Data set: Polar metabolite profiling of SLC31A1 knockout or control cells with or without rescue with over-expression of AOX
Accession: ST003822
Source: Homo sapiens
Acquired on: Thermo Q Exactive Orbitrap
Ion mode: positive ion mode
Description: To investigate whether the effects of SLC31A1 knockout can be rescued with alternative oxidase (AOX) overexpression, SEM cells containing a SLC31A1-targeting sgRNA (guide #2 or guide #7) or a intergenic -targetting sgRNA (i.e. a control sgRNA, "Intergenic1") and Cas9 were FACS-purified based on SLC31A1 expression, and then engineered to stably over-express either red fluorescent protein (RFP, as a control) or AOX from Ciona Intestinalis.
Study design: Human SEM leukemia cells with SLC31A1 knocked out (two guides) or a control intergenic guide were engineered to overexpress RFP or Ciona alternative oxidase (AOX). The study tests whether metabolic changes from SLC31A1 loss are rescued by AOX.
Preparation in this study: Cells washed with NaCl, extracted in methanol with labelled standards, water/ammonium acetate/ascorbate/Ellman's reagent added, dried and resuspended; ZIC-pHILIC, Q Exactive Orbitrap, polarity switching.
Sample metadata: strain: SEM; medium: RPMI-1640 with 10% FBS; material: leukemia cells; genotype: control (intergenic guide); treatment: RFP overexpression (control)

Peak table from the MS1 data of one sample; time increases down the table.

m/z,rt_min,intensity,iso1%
137.050,19.90,8.4e4,-
239.027,19.90,6.1e4,-
219.983,19.90,4.7e4,-
194.085,19.90,3.0e4,-
293.989,19.90,2.4e4,-
120.972,19.90,2.3e4,-
200.088,19.90,2.2e4,-
123.040,19.93,1.8e5,13
297.959,19.93,8.4e4,-
418.892,19.93,3.7e4,-
460.821,19.93,3.0e4,-
362.897,19.96,6.8e4,-
188.176,19.96,3.9e4,-
452.880,19.96,3.3e4,-
216.011,19.96,3.2e4,-
120.024,19.96,2.9e4,-
378.899,19.96,2.9e4,-
161.050,19.98,3.0e5,-
374.902,19.98,1.9e5,18
315.970,19.98,9.8e4,-
221.017,19.98,8.1e4,-
198.001,19.98,6.9e4,-
273.960,19.98,6.5e4,-
438.839,19.98,6.0e4,20
422.864,19.98,5.4e4,-
375.936,19.98,4.7e4,-
293.004,19.98,3.9e4,-
102.013,19.98,3.5e4,-
280.983,19.98,3.2e4,-
340.915,19.98,3.2e4,-
298.993,19.98,3.1e4,-
400.881,19.98,2.8e4,-
256.984,19.98,2.8e4,-
266.915,19.98,2.7e4,-
168.123,19.98,2.6e4,-
139.018,19.98,2.6e4,-
240.142,19.98,2.5e4,-
274.944,19.98,2.3e4,-
